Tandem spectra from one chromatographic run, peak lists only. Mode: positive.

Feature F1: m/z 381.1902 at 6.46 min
vs (> 60 %): 243.101 261.112 285.148 289.107 303.123 303.159 331.154 349.128 363.177 381.188. s (25–60 %): 201.091 215.106 243.138 257.117 271.133 275.127 289.143 321.169.

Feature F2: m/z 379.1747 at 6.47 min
vs (> 60 %): 379.173. s (25–60 %): 241.122 255.138 273.148 283.133 287.127 301.143 315.159 319.153 329.138 333.169 347.148 361.163. m (5–25 %): 213.127 227.106 245.117 259.133 305.138.

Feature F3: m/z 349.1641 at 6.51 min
vs (> 60 %): 349.163. s (25–60 %): 229.122 243.138 271.133 285.148 289.143 303.159 317.137 331.153. m (5–25 %): 187.111 211.112 215.106 257.117 257.153 275.127 289.107 299.127 331.189.

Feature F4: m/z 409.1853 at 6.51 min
vs (> 60 %): 331.154 391.174 409.184. s (25–60 %): 211.111 215.107 243.137 257.117 271.132 285.148 299.128 303.159 313.143 317.102 317.138 345.169 359.149 363.178 377.157.

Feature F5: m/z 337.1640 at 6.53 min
vs (> 60 %): 337.163. s (25–60 %): 151.075 189.091 203.106 217.086 217.122 231.101 231.138 235.133 245.117 259.133 273.148 277.106 277.143 287.127 291.158 305.138 319.154.

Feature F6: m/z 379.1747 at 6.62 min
vs (> 60 %): 379.173. s (25–60 %): 287.128 301.143 315.158 319.153 333.169 347.148 361.164. m (5–25 %): 227.106 241.122 255.138 259.133 269.117 273.148 283.133 329.138 343.153 361.199.

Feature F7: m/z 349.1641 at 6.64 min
vs (> 60 %): 349.162. s (25–60 %): 215.106 229.122 243.138 257.117 271.133 285.148 289.143 299.128 303.159 317.137 331.154 331.189. m (5–25 %): 173.096 187.112 201.091 257.153 289.107.

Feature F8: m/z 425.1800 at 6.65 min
vs (> 60 %): 269.116 287.128 315.122 347.148 365.158 375.143 425.176. s (25–60 %): 109.065 227.106 231.101 241.122 245.117 255.102 301.143 305.137 329.138 333.131 393.154.

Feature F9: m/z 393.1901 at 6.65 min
vs (> 60 %): 315.159 375.179 393.189. s (25–60 %): 213.091 241.122 255.101 255.137 273.112 283.133 287.127 297.148 301.143 315.122 333.132 333.168 343.153 347.184 361.164.

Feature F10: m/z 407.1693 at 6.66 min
vs (> 60 %): 407.168. s (25–60 %): 287.127 301.143 315.122 329.138 329.174 347.148 375.142 389.157 389.195. m (5–25 %): 227.106 241.122 255.101 283.133 311.127 357.133 357.169 361.164.

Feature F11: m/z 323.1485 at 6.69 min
vs (> 60 %): 323.147. s (25–60 %): 189.091 203.106 217.122 231.101 245.117 245.153 263.128 273.112 291.123 305.138 305.174. m (5–25 %): 119.086 161.096 175.112 231.138 249.112 277.144.

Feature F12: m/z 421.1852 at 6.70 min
vs (> 60 %): 421.184. s (25–60 %): 283.133 297.148 315.159 325.143 329.138 343.154 361.163 371.148 389.159 403.174. m (5–25 %): 241.122 255.137 269.117 301.143 311.128 361.126 375.179.

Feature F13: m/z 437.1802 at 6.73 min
vs (> 60 %): 437.178. s (25–60 %): 299.127 341.138 345.133 359.148 359.184 387.144 405.153 419.168. m (5–25 %): 107.086 227.107 229.122 239.106 253.122 257.117 313.143 327.122 419.204.

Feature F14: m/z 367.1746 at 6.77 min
vs (> 60 %): 229.122 289.143 335.148 367.173. s (25–60 %): 187.112 201.091 215.107 233.117 247.096 247.133 257.117 261.148 271.133 275.128 307.153 317.138 321.169 349.163.

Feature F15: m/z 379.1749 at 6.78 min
vs (> 60 %): 379.173. s (25–60 %): 227.106 229.143 241.122 259.133 269.117 273.148 287.127 301.143 319.153 329.138 333.169 347.148 361.164. m (5–25 %): 213.127 255.137 283.133 315.159.

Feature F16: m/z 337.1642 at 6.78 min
vs (> 60 %): 337.163. s (25–60 %): 217.122 235.133 245.117 259.133 277.143 291.159 305.138 319.154. m (5–25 %): 151.075 161.096 189.091 199.111 203.107 231.101 231.138 245.081 277.107.

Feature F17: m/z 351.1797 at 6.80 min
vs (> 60 %): 351.177. s (25–60 %): 203.106 217.122 231.101 231.138 245.117 259.133 273.112 273.148 287.164 291.121 305.174 319.117 319.154 333.169. m (5–25 %): 213.127 245.153 291.157.

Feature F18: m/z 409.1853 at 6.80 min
vs (> 60 %): 271.132 299.128 331.153 359.148 409.184. s (25–60 %): 109.065 215.106 225.127 243.137 257.117 285.148 303.159 313.143 317.138 345.168 349.163 377.159 391.172.

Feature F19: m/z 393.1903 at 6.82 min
vs (> 60 %): 393.189. s (25–60 %): 68.092 241.122 255.101 255.138 273.148 287.164 297.148 301.143 315.122 315.159 329.174 333.132 333.169 343.153 347.184 361.163 375.179.

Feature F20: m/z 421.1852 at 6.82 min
vs (> 60 %): 421.184. s (25–60 %): 283.132 325.143 343.153 361.164 371.149 375.179 389.158 403.174. m (5–25 %): 255.137 269.117 269.154 301.144 311.127 315.159 329.137 357.168 403.211.

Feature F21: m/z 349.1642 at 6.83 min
vs (> 60 %): 349.163. s (25–60 %): 215.106 229.122 243.138 257.117 271.133 289.143 303.159 317.138 331.153 331.190. m (5–25 %): 201.091 211.112 243.101 257.153 285.148 289.107 299.128.

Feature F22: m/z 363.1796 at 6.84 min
vs (> 60 %): 363.178. s (25–60 %): 285.148 303.159 317.174 331.153 345.169. m (5–25 %): 215.106 229.122 243.101 243.138 257.117 257.153 271.096 271.132 299.164 303.122 313.143 331.117.

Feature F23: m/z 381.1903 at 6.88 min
vs (> 60 %): 215.106 229.122 243.101 243.137 261.112 271.133 275.128 289.107 289.143 303.122 303.158 317.138 331.154 349.127 349.163 363.178 381.187. s (25–60 %): 201.091.

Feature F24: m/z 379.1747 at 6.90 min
vs (> 60 %): 379.173. s (25–60 %): 213.127 241.122 255.138 259.133 273.148 287.127 301.143 319.154 329.138 333.169 347.148 361.164 361.200. m (5–25 %): 199.112 227.106 269.117 315.159.

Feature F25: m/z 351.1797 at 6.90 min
vs (> 60 %): 351.179. s (25–60 %): 189.091 213.127 217.122 231.101 231.138 245.117 245.153 259.097 259.133 273.112 273.148 291.122 291.158 301.143 305.175 319.154 333.169.

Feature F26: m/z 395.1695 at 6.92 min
vs (> 60 %): 73.065 257.117 317.138 395.167. s (25–60 %): 145.086 215.107 229.122 243.102 257.153 275.128 285.112 303.122 317.174 335.147 345.133 345.170 363.143 377.158.

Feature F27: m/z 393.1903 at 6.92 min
vs (> 60 %): 393.189. s (25–60 %): 68.087 213.127 241.122 255.138 269.153 273.112 283.132 287.128 287.164 297.148 301.143 315.159 333.133 333.168 343.154 361.163 375.179.

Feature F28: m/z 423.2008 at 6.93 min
vs (> 60 %): 313.143 331.154 345.169 373.164 391.174 405.189 423.199. s (25–60 %): 215.107 243.138 285.112 285.148 299.127 317.138 327.159 345.133 359.148 363.142 391.138.

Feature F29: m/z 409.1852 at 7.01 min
vs (> 60 %): 299.128 317.138 331.154 359.149 377.159 391.173 409.183. s (25–60 %): 109.065 211.111 229.122 243.102 243.138 257.117 271.097 271.133 313.143 345.169 349.163.

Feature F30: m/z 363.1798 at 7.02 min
vs (> 60 %): 363.178. s (25–60 %): 229.122 243.138 257.153 285.148 303.123 303.159 313.143 317.175 331.153 345.169. m (5–25 %): 215.107 243.101 267.138 271.133 285.113 299.164 331.117.

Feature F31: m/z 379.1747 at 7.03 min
vs (> 60 %): 379.173. s (25–60 %): 68.051 241.122 259.133 287.128 301.143 319.153 329.138 347.148 361.164. m (5–25 %): 171.117 227.106 245.117 255.138 269.117 273.148 315.159 333.168.

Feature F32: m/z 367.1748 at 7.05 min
vs (> 60 %): 367.173. s (25–60 %): 215.107 229.122 243.138 247.133 257.117 275.128 289.143 307.153 317.138 321.169 335.148 349.163. m (5–25 %): 123.080 173.096 201.127 243.101 261.148.

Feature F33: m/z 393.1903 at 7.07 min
vs (> 60 %): 393.189. s (25–60 %): 301.143 315.159 343.154 361.163 375.179. m (5–25 %): 227.106 241.122 255.138 269.153 273.148 283.133 287.127 297.148 315.123 333.132 333.169 347.184.

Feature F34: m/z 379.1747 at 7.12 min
vs (> 60 %): 379.173. s (25–60 %): 241.122 259.133 273.148 287.127 301.143 319.153 329.138 333.169 347.148 361.164. m (5–25 %): 199.112 227.106 245.117 269.117 283.133 305.139 315.159.

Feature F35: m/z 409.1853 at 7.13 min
vs (> 60 %): 331.153 377.158 409.183. s (25–60 %): 101.060 215.107 229.122 253.122 257.117 271.133 285.112 285.148 299.128 313.143 317.138 349.163 359.149 359.185 391.174.

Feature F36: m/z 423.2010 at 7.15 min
vs (> 60 %): 345.169 373.164 423.199. s (25–60 %): 215.106 229.122 253.122 271.133 285.148 299.164 303.159 313.143 327.158 331.154 345.134 363.177 391.138 391.174 405.189.

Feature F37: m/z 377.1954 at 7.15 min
vs (> 60 %): 377.194. s (25–60 %): 81.070 229.122 239.107 257.117 271.133 271.169 285.148 299.128 299.164 317.138 317.174 327.158 331.190 345.133 345.169 359.149 359.185.

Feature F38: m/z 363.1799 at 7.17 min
vs (> 60 %): 363.178. s (25–60 %): 257.153 285.148 303.159 317.174 331.153 345.169. m (5–25 %): 215.107 225.127 229.122 243.101 243.138 257.117 267.138 271.132 299.164 303.122 313.143.

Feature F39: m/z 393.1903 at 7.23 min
vs (> 60 %): 393.189. s (25–60 %): 255.138 297.148 315.159 333.169 343.154 361.164 375.179. m (5–25 %): 227.107 241.122 273.148 283.133 287.164 301.143 329.174 333.133 347.184 361.127.

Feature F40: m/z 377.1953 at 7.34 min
vs (> 60 %): 377.194. s (25–60 %): 229.122 243.138 257.117 257.153 271.133 281.153 285.148 299.128 299.164 317.138 317.175 327.159 331.189 345.133 345.169 359.149 359.185.

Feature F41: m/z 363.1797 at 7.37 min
vs (> 60 %): 363.178. s (25–60 %): 229.122 243.138 257.153 271.169 285.148 303.159 317.174 331.153 345.169. m (5–25 %): 215.107 225.127 239.143 271.133 299.164 303.122 313.144 345.204.

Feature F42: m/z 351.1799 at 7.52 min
vs (> 60 %): 351.178. s (25–60 %): 273.148. m (5–25 %): 133.101 171.117 203.107 213.127 217.122 231.101 231.138 245.153 255.138 259.096 259.133 291.122 291.158 301.143 319.154 333.168.

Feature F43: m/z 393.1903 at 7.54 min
vs (> 60 %): 393.188. s (25–60 %): 315.159. m (5–25 %): 119.086 157.101 213.127 227.107 241.122 255.138 269.154 283.133 287.164 297.148 301.143 319.153 333.169 343.154 361.164 375.179.

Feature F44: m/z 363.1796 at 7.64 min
vs (> 60 %): 363.178. s (25–60 %): 243.138 257.153 285.148 303.159 317.174 331.153 345.169. m (5–25 %): 215.107 225.127 229.122 257.117 267.137 271.133 299.164 303.123 313.143 345.204.

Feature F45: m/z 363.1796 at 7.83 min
vs (> 60 %): 363.178. s (25–60 %): 225.127 243.138 257.153 271.133 285.148 303.159 313.143 317.174 331.154 345.169. m (5–25 %): 109.065 119.086 133.101 239.143 271.169 299.164 345.205.

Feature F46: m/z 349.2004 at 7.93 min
vs (> 60 %): 349.199. s (25–60 %): 229.122 257.153 289.143 331.190. m (5–25 %): 203.106 211.111 215.106 243.138 257.117 271.133 271.169 289.179 303.195 313.179 317.138 317.174 331.154.

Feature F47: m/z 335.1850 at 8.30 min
vs (> 60 %): 335.184. s (25–60 %): 139.075 257.153 275.164 303.159 317.175. m (5–25 %): 93.070 95.086 105.070 111.081 119.086 215.107 229.122 243.138 261.148 275.127 285.148 289.180.

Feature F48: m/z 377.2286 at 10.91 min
vs (> 60 %): 57.071 156.138. m (5–25 %): 100.076.

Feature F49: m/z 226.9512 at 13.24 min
vs (> 60 %): 90.977. m (5–25 %): 158.964.

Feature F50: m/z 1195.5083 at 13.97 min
vs (> 60 %): 617.236. s (25–60 %): 1195.509. m (5–25 %): 601.262.

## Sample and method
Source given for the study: environmental samples
Acquired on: QExactive+
Sample: material: seawater DOM extract (SPE PPL) mixed with algal extract; treatment: DOM plus low algal extract (5 ug)
Project: DOM LCMS Interlab Ring Trial - Lab 9
Tags: Interlab DOM LCMS ring trial
Accession: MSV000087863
